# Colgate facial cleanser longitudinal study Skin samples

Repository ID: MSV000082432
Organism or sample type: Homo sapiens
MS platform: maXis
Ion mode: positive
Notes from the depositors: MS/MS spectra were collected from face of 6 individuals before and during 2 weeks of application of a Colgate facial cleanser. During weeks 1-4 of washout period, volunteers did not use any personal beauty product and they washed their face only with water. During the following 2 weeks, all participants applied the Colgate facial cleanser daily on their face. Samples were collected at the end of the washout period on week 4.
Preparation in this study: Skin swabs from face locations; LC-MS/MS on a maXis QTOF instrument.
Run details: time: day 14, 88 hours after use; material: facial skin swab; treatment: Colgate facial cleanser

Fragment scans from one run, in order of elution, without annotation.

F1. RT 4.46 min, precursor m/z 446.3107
strong (>30%): 156.0780
medium (5-30%): 110.0717 157.0745 269.2515 223.0930 347.0093 345.1945 128.1090 99.0442 385.2394

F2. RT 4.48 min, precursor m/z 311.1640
strong (>30%): 311.1679
medium (5-30%): 155.1070 208.1112 187.0495 129.0879 259.1718 91.0517 256.1730 99.0421 291.2021

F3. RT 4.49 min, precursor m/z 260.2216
strong (>30%): 260.2235 106.0865
medium (5-30%): 199.1653 117.0469 150.1007 157.1027
weak (<5%): 242.2175 234.0497

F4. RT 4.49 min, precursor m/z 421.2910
strong (>30%): 421.2883
medium (5-30%): 419.2675 403.2810 419.2390 220.1765 167.1066 404.2750 295.1084
weak (<5%): 371.2483 381.2362

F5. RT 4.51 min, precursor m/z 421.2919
strong (>30%): 421.2930
medium (5-30%): 419.2670 403.2877 143.1058 301.0799 223.0284
weak (<5%): 235.1324 339.1797 403.2364 295.0836

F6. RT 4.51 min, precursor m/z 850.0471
strong (>30%): 807.9949 850.0491
medium (5-30%): 808.9952 675.9784 451.9851 276.9747 167.0717 431.9410 177.1302 247.0118

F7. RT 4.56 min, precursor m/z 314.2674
strong (>30%): 278.2508 296.2529 314.2631 149.0660 95.0938 246.2291 279.2475
medium (5-30%): 193.1574 259.2306 258.2280

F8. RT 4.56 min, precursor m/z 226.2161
strong (>30%): 226.2178
medium (5-30%): 93.0725 125.1304 185.1556
weak (<5%): 151.1101 143.9217 135.1229 122.0794

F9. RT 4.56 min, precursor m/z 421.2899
strong (>30%): 421.2931
medium (5-30%): 419.2429 349.2030 210.1245 200.9931 278.1447 265.0723 396.0832 239.1203 287.1535

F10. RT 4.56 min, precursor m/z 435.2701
strong (>30%): 435.2675
medium (5-30%): 433.2584 175.0826 246.1441 267.1439 319.1869 301.1742 99.0443 221.0888 173.1329

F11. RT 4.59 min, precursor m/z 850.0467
strong (>30%): 807.9916 850.0488
medium (5-30%): 808.9958 543.9547 675.9769 167.0736 184.1190 676.9724 563.9447 181.0506

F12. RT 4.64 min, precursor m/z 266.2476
strong (>30%): 266.2495
medium (5-30%): 161.1307 109.0701 264.2390 234.2143 123.1169 95.0845 107.0472 247.2282 249.1597

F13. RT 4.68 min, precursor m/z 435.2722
strong (>30%): 435.2677 245.0755
medium (5-30%): 433.2462 189.1153 149.1258 419.2900 183.0632 193.1211 333.2006 317.1699

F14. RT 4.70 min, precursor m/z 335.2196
strong (>30%): 335.2160
medium (5-30%): 333.2030 130.0885
weak (<5%): 269.1412 311.1934 167.0700 317.2272 150.0592 262.0860 288.0765

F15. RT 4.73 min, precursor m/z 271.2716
strong (>30%): 271.2704 240.2341
medium (5-30%): 254.2495 230.2280 224.0965 217.1484 229.2152 183.1201 247.2181 235.2173

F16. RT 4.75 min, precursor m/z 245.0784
strong (>30%): 245.0788
medium (5-30%): 210.6124

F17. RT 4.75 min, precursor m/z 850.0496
strong (>30%): 807.9944 850.0427
medium (5-30%): 809.0071 543.9576 655.9752 91.0533 451.9529 337.1974 675.9843 410.9787

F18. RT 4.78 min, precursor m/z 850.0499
strong (>30%): 807.9990 850.0483 809.0206
medium (5-30%): 299.9185 635.3221 563.9699 211.1019 523.9543 164.0748 175.9870

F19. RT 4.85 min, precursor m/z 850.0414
strong (>30%): 807.9981 850.0405
medium (5-30%): 675.9828 809.0089 676.9860 563.9605 206.0897 359.9574 453.2881 543.9446

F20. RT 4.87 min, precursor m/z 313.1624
strong (>30%): 313.1623 149.0559
medium (5-30%): 95.0869 211.1149 311.2127 237.1134 201.1617 295.1959 154.0889 266.2454

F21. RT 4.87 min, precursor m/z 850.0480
strong (>30%): 807.9962 850.0562
medium (5-30%): 675.9860 809.0193 543.9302 655.9577 431.9465 243.9401 340.9272 297.9266

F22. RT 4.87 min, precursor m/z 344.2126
strong (>30%): 240.2320 344.2079 95.0835
medium (5-30%): 327.0302 247.1908 254.2475 95.0489 241.2358 123.0787 342.2286

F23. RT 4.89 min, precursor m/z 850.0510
strong (>30%): 808.0070 850.0508
medium (5-30%): 808.9906 563.9691 248.9152 675.9810 676.9882 335.1294 339.2262 564.9973

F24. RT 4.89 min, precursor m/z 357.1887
strong (>30%): 357.1880
medium (5-30%): 355.2828 263.2313 111.0796 255.2559 169.1599 197.1164 267.1632 247.1221 254.2513

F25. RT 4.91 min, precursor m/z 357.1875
strong (>30%): 357.1902 254.2479
medium (5-30%): 255.2444 341.2354 355.2345 209.1300 251.1981 347.7269 333.1658 123.0387

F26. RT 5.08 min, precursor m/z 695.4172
strong (>30%): 695.4266 509.3189
medium (5-30%): 693.3312 140.0673 565.3414 339.1416 244.0547 243.1587 584.1902 264.1767

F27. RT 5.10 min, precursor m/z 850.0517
strong (>30%): 808.0020 850.0474
medium (5-30%): 171.1379 675.9682 809.0066 227.9230 523.9556 250.9173 563.9675 383.2514

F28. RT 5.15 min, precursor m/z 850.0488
strong (>30%): 808.0007 850.0504
medium (5-30%): 809.0038 675.9877 359.9429 451.9550
weak (<5%): 563.9656 543.9555 655.9820 247.9349

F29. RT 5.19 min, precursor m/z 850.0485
strong (>30%): 808.0013 850.0506
medium (5-30%): 809.0082 675.9724 543.9639 438.1982
weak (<5%): 437.1952 319.9321 431.9425 693.9982

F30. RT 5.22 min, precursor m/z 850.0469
strong (>30%): 807.9992 437.1950 850.0546
medium (5-30%): 809.0084 415.2123 438.1968 675.9760 695.9861 236.9624 416.2256

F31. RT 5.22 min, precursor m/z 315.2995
strong (>30%): 254.2468 315.3032 149.0598 279.2330
medium (5-30%): 298.2762 277.2247 219.8435 243.2081 261.2540 113.1002

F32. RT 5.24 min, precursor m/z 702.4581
strong (>30%): 288.2548
medium (5-30%): 106.0860 270.2419 289.2555 291.2614 161.1413 207.1373 271.1578 700.3942 163.0748

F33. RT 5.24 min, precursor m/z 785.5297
strong (>30%): 268.2633 371.3235
medium (5-30%): 269.2707 169.1314 766.4634 686.4119 306.8098 237.0616 438.1848 307.2272

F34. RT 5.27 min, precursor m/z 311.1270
strong (>30%): 311.1260
medium (5-30%): 97.0641 291.2009 209.1258 265.2500 177.0539 173.1049 147.1255 137.0848 251.2009

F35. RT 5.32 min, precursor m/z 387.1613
strong (>30%): 341.1314 359.1412 342.1344 116.0669
medium (5-30%): 190.9588 254.2479 99.0803 111.0784 149.0980 384.1361

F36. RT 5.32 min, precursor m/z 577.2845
strong (>30%): 311.1256
medium (5-30%): 240.1390 534.3830 99.0427 177.0914 361.2444 537.3685 97.0277 401.2884 123.0764

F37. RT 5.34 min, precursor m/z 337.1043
strong (>30%): 335.2201
medium (5-30%): 100.0499 137.0963 195.1005 189.1262 273.1701 308.9063 165.0586 219.2011 303.2297

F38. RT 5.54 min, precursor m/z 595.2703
strong (>30%): 595.2676
medium (5-30%): 321.1472
weak (<5%): 107.0853 235.1229 592.3180 167.1076 124.0891 266.0984 83.0463 369.1521

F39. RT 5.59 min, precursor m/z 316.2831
strong (>30%): 316.2874 149.0620
medium (5-30%): 281.2514 109.0993 215.1838 255.2277 107.0681 85.0398 283.0335 141.1579

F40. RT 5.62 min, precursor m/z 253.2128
strong (>30%): 253.2159 235.2062 217.1920 93.0662 139.1125 152.0261
medium (5-30%): 175.1478 155.1050 216.1423 94.0706

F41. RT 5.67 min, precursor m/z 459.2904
strong (>30%): 459.2928
medium (5-30%): 133.0865 282.2747 326.2964 277.1887 177.1086 457.2853 274.1791 197.0824 416.1223

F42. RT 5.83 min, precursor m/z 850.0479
strong (>30%): 808.0020 850.0450
medium (5-30%): 809.0058 675.9832 451.9616 655.9774 248.9197 543.9663 810.0150 296.2973

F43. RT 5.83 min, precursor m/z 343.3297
strong (>30%): 282.2819 343.3348 217.1934 247.2149 240.2281 175.1454 149.1301 255.2343
medium (5-30%): 325.2348 341.2286

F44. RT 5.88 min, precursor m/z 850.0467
strong (>30%): 808.0032
medium (5-30%): 850.0399 373.2021 675.9812 809.0013 341.2632 453.1578 181.1214 563.9771 175.9840

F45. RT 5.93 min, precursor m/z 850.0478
strong (>30%): 807.9998 850.0492
medium (5-30%): 385.2921 809.0060 675.9881 386.2974 471.9612 433.9466 359.9449 563.9699

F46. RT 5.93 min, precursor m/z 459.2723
strong (>30%): 363.3111
medium (5-30%): 364.3129 319.2795 380.3357 195.1205 457.2815 381.3437 133.0807 371.1599 320.2814

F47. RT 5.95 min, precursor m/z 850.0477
strong (>30%): 807.9997 850.0469 809.0080
medium (5-30%): 385.2923 563.9564 675.9802 359.9444 451.9548 543.9456 245.9382

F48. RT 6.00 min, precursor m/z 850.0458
strong (>30%): 808.0017 850.0444
medium (5-30%): 808.9998 385.2898 675.9794 386.2945 847.5245 245.9392 846.5359 563.9644

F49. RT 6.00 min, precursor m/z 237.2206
strong (>30%): 237.2230
medium (5-30%): 219.2173 109.1050 178.0964 219.1064 179.1048

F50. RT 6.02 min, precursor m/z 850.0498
strong (>30%): 807.9987 846.5211 847.5259 850.0446
medium (5-30%): 809.0119 848.5209 845.5316 385.2890 563.9718 675.9794

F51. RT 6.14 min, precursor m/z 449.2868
strong (>30%): 449.2854
medium (5-30%): 283.1684 177.1072 286.1940 360.2888 242.2032 447.2365 363.3103 447.2700 240.1437

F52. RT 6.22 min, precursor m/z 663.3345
strong (>30%): 663.3346
medium (5-30%): 543.3851
weak (<5%): 544.3861 583.4304 583.3822 563.4056 283.1136 239.0850 584.4424

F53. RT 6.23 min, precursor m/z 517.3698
strong (>30%): 517.3710
medium (5-30%): 227.1984 515.3552 228.2047 177.1111
weak (<5%): 165.0970 419.1956 230.1558 189.1084 184.0721

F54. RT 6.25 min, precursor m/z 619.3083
strong (>30%): 619.3068 539.4141
medium (5-30%): 540.4136 499.3611 133.0845 371.2269 257.2440
weak (<5%): 501.3741 221.1404 89.0604

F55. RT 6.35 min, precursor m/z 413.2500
strong (>30%): 413.2479
weak (<5%): 355.2391 231.0831 177.1631 334.3047 255.1074 159.1163 132.0666 285.2612 411.3545

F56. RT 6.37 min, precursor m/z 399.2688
strong (>30%): 399.2683
weak (<5%): 319.2825 194.1911 397.2747 85.0287 153.0890 294.8090 202.1063 338.2165 247.2464

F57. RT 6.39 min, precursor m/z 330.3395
strong (>30%): 312.3221 119.0841 185.1460 93.0722 85.0647
medium (5-30%): 231.2281 282.3100 214.2516 238.2277 245.1779

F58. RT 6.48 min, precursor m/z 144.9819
strong (>30%): 121.9655 144.9808
medium (5-30%): 131.9621 103.9565 86.0610

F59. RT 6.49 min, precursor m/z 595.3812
strong (>30%): 595.3778
medium (5-30%): 297.2386 109.1016 309.1972 321.2427 481.2835 592.4478 295.2119 163.1080 317.0691

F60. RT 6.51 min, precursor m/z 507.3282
strong (>30%): 507.3276
weak (<5%): 155.0692 281.2191 99.1167 90.0654 280.1139 505.3363 421.2155 225.1132 277.2260

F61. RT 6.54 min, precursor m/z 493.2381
strong (>30%): 493.2368
medium (5-30%): 491.3871 490.3895 421.2148 299.1458 491.3390 301.1665 191.1472 229.1546 426.3241

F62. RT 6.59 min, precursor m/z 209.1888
strong (>30%): 209.1850
medium (5-30%): 111.1081 191.1638 123.1131 191.1772 127.0698 137.1304

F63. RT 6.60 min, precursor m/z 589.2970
strong (>30%): 589.2944
medium (5-30%): 509.3971 587.3948 469.3560
weak (<5%): 470.3474 265.1081 239.0867 327.1975 177.1057 133.0862

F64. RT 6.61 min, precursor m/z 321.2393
strong (>30%): 321.2361 305.2426
medium (5-30%): 287.2417 95.0824 193.1590 319.2189 223.1666 269.2277 97.0260 119.0836

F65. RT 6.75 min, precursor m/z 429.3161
strong (>30%): 347.3136 151.0954 348.3187
medium (5-30%): 133.0852 233.1748 413.2863 324.3268 96.0916 152.1009 310.3082

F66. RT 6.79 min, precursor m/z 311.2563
strong (>30%): 311.2533
medium (5-30%): 219.2006
weak (<5%): 107.0900 137.1264 125.0983 177.1596 113.1369 193.1065 237.2093 255.2413

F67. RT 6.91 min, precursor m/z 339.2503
strong (>30%): 339.2456
medium (5-30%): 337.1003 135.0929 167.9944
weak (<5%): 218.0204 199.0900 319.2465 337.2845 281.2710 151.1531

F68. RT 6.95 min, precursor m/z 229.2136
strong (>30%): 229.2144
medium (5-30%): 89.0633 143.1020 99.1087 113.1368 129.0769 186.9810 103.0761 209.1841 227.1999

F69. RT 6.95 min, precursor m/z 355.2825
strong (>30%): 263.2329 264.2445 245.2220 337.2542
medium (5-30%): 165.1540 111.1148 179.1395 353.2328 135.1177 311.2757

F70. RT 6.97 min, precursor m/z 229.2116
strong (>30%): 229.2095
medium (5-30%): 103.0712 89.0582 125.0956
weak (<5%): 167.1458 117.0845 113.0927 111.0764 95.0823 86.1075

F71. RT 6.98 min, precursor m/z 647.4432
strong (>30%): 527.3730 528.3717 644.4672 419.2141 645.3698 567.3859 645.4261 627.4185 451.0961 551.3206

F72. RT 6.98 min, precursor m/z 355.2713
strong (>30%): 263.2339 353.2476 337.2756 245.2276 337.2531 95.0825 264.2420 264.2220
medium (5-30%): 199.1046 166.1707

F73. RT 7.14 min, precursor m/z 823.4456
strong (>30%): 823.4492
weak (<5%): 703.4940 704.5071 821.5524 723.5123 743.5588 820.5270 744.5482 722.5315 365.2681

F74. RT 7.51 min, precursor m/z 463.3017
strong (>30%): 463.3027
medium (5-30%): 111.1231 461.3243 237.1122 97.0648 196.0838
weak (<5%): 153.0531 165.0903 132.1017 285.1844

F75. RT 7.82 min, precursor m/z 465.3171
strong (>30%): 465.3181 407.3293
medium (5-30%): 408.3293
weak (<5%): 109.1020 463.3369 162.1194

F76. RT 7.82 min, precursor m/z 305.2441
strong (>30%): 305.2424
medium (5-30%): 207.0904 101.0578 121.1030 169.0750 261.1097
weak (<5%): 297.9412

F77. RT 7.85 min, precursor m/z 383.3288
strong (>30%): 381.2965 383.3253
medium (5-30%): 109.0995 338.3439 365.3244 95.0860 85.0667 149.1351
weak (<5%): 189.1625 301.2559

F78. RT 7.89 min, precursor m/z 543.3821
strong (>30%): 543.3863
weak (<5%): 541.3869 541.3302 90.0496 113.0610 88.0429 161.1315 524.3666 155.1752 166.0550

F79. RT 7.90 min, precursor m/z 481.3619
strong (>30%): 481.3636 479.3352 478.3600
medium (5-30%): 174.1196 167.0331 333.2687 461.3236 311.2497 209.1198 204.1035

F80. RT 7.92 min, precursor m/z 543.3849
strong (>30%): 543.3841
medium (5-30%): 541.3734
weak (<5%): 446.3802 509.3871 233.1817 245.1731 307.2333 215.1435 339.2924 243.1527

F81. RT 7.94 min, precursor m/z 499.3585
strong (>30%): 499.3593
medium (5-30%): 419.3683 497.3598 382.2799 381.2771
weak (<5%): 195.1217 480.4280 439.3077 339.2888 440.3239

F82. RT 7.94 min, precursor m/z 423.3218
strong (>30%): 423.3176 385.2182
medium (5-30%): 109.0999 203.1804 105.0689 137.0966 283.2654 165.1258 101.0674 147.1188

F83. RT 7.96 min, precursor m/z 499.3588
strong (>30%): 499.3600
medium (5-30%): 419.3727 497.3567 420.3725 133.0896 195.1233
weak (<5%): 381.2744 242.2120 481.4426 497.1803

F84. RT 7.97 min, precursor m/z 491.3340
strong (>30%): 491.3353
medium (5-30%): 368.3554 249.1638 163.1054 297.2787 169.0875 489.3135 199.1663 223.1659 439.3223

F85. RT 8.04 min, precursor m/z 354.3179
strong (>30%): 354.3178 331.3025 97.1057 121.0702
medium (5-30%): 251.2620 187.1605 308.1445 307.2649 329.3179 315.1961

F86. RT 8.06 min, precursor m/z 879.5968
strong (>30%): 879.6004
weak (<5%): 877.5843 311.2956 312.3044 875.6414 595.3234 875.5910 858.6017 399.3328 516.4650

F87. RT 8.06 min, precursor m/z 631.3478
strong (>30%): 631.3459
medium (5-30%): 629.4261 347.2205 511.3954 551.3909 373.1946
weak (<5%): 206.9767 129.0569 551.4390 628.4367

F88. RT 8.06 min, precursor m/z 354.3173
strong (>30%): 354.3142 331.2993 307.2598 289.2553
medium (5-30%): 81.0646 239.2342 123.1195 164.1533 189.0081 77.0091

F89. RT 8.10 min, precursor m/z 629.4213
strong (>30%): 629.4222
medium (5-30%): 571.4139 363.1602
weak (<5%): 511.3876 627.4446 551.4471 347.2227 149.0963 364.1705 442.3352

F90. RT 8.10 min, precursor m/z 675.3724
strong (>30%): 675.3708 673.4525
weak (<5%): 555.4175 117.0924 556.4202 615.4529 407.1891 203.1122 102.0672 177.0945

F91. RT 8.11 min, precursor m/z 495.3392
strong (>30%): 495.3385
medium (5-30%): 493.3452 115.1085 173.1542 117.0904
weak (<5%): 492.3611 250.2072 369.2784 267.1577 281.2669

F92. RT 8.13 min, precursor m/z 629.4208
strong (>30%): 629.4244
medium (5-30%): 551.4476 571.4115 191.1203 221.1528 319.1229 265.1685 511.3893 329.1852 417.2207

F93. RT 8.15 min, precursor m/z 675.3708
strong (>30%): 675.3709
medium (5-30%): 555.4213 175.1286
weak (<5%): 673.4623 556.4289 595.4789 233.1812 673.4177 283.1127 368.3279

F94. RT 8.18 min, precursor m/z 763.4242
strong (>30%): 763.4249
medium (5-30%): 643.4768
weak (<5%): 644.4748 761.5200 760.5079 622.4147 251.1772 283.1121 281.2054 250.1687

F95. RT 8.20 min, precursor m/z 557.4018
strong (>30%): 557.4011
medium (5-30%): 555.3994 555.4380 229.1534 97.0645 194.1291 555.3506 169.0792 217.0987 319.2229

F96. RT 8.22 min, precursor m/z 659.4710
strong (>30%): 659.4746 657.4766
medium (5-30%): 657.5211 657.4257 342.1705 653.9506 335.2140 596.4377 227.1971 315.2960

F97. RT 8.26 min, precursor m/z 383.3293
strong (>30%): 383.3253
medium (5-30%): 149.1335 161.1277 109.1006 137.1297 365.3161 283.2516 93.0676 381.3095 381.2020

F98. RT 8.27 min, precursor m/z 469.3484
strong (>30%): 469.3521
medium (5-30%): 467.3698 179.1091
weak (<5%): 467.3148 197.1135 255.2386 270.2350 467.2106 466.3481 175.1083

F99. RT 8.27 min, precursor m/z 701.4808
strong (>30%): 701.4822
medium (5-30%): 699.5020 699.4697 337.0956 399.2159 417.2129 699.9543 401.2292 171.0540 529.3429

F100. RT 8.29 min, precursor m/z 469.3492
strong (>30%): 469.3480 467.3753
medium (5-30%): 409.3431 130.0569 464.1288 95.0836 453.3614 427.1790 466.3810 179.1810

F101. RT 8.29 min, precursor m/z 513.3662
strong (>30%): 173.1549 115.1110 117.0908 233.1745
medium (5-30%): 231.1967 81.0298 214.1534 175.1329 174.1581 291.2148

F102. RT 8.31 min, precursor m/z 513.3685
strong (>30%): 173.1533 117.0900 115.1116
medium (5-30%): 231.1932 81.0305 175.1310 249.2050 233.1731 214.1530 289.2356

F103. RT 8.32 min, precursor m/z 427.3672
strong (>30%): 425.3227
medium (5-30%): 367.3311 427.3646 425.3824 407.3521 325.3331 272.2406 259.2422 133.1056 163.1499

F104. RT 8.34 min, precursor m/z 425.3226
strong (>30%): 425.3222
medium (5-30%): 217.1953 205.2003 407.3636 423.3568 93.0733 175.1508 81.0768 343.2929 210.1490

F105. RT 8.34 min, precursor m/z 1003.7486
strong (>30%): 173.1525 115.1118 231.1955
medium (5-30%): 289.2358 175.1338 232.1984 1003.7482 347.2766 249.2046 174.1559

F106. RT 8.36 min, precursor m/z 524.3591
strong (>30%): 524.3580
medium (5-30%): 521.4779 522.4002 231.1924 521.3718 374.3005 521.4130 522.5940 175.1416 289.1785

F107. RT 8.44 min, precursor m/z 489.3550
strong (>30%): 489.3487 233.1145
medium (5-30%): 234.1201 235.1299 101.0685 230.0050 245.1366 153.0446 123.0810 196.1293

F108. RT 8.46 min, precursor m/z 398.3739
strong (>30%): 396.3670 338.3425 339.3449
medium (5-30%): 159.1142 398.3780 188.1519 321.3131 123.1151 137.1363 201.1523

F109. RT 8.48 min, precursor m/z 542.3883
strong (>30%): 173.1522 115.1114 117.0911 233.1748 231.1917
medium (5-30%): 175.1336 81.0299 214.1543 429.2819 369.2590

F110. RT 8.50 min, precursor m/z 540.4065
strong (>30%): 173.1527 115.1114 117.0906
medium (5-30%): 231.1967 175.1319 214.1540 233.1754 81.0313 429.2815 282.2769

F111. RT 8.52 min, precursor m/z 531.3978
strong (>30%): 175.1325 117.0907 173.1527 115.1108 233.1742
medium (5-30%): 115.0754 291.2145 349.2597 174.1551 176.1359

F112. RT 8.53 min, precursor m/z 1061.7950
strong (>30%): 173.1534 231.1928
medium (5-30%): 1061.8002 115.1108 289.2350 249.2050 307.2492 232.2000 117.0901 347.2784

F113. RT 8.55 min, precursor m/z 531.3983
strong (>30%): 117.0904 175.1310 173.1530 115.1109 233.1750
medium (5-30%): 291.2197 115.0745 231.1945 174.1517 159.1339

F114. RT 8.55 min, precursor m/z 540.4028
strong (>30%): 173.1524 115.1123 117.0907
medium (5-30%): 185.1356 233.1768 175.1334 214.1553 289.2354 282.2785 174.1566

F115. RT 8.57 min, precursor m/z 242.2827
strong (>30%): 242.2862
medium (5-30%): 127.1497 101.0555 202.9889 133.0861 111.1156 207.1364

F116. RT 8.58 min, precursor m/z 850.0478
strong (>30%): 807.9995 850.0428 808.9977
medium (5-30%): 847.5435 248.9138 847.6151 358.9382 675.9898 695.9985 167.1006

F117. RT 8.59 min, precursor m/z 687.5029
strong (>30%): 687.5050
medium (5-30%): 233.1735 685.4913 87.0428 261.1599 203.1285 285.1859 118.1020 166.1293 425.3769

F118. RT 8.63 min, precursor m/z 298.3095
strong (>30%): 298.3069
medium (5-30%): 235.1719
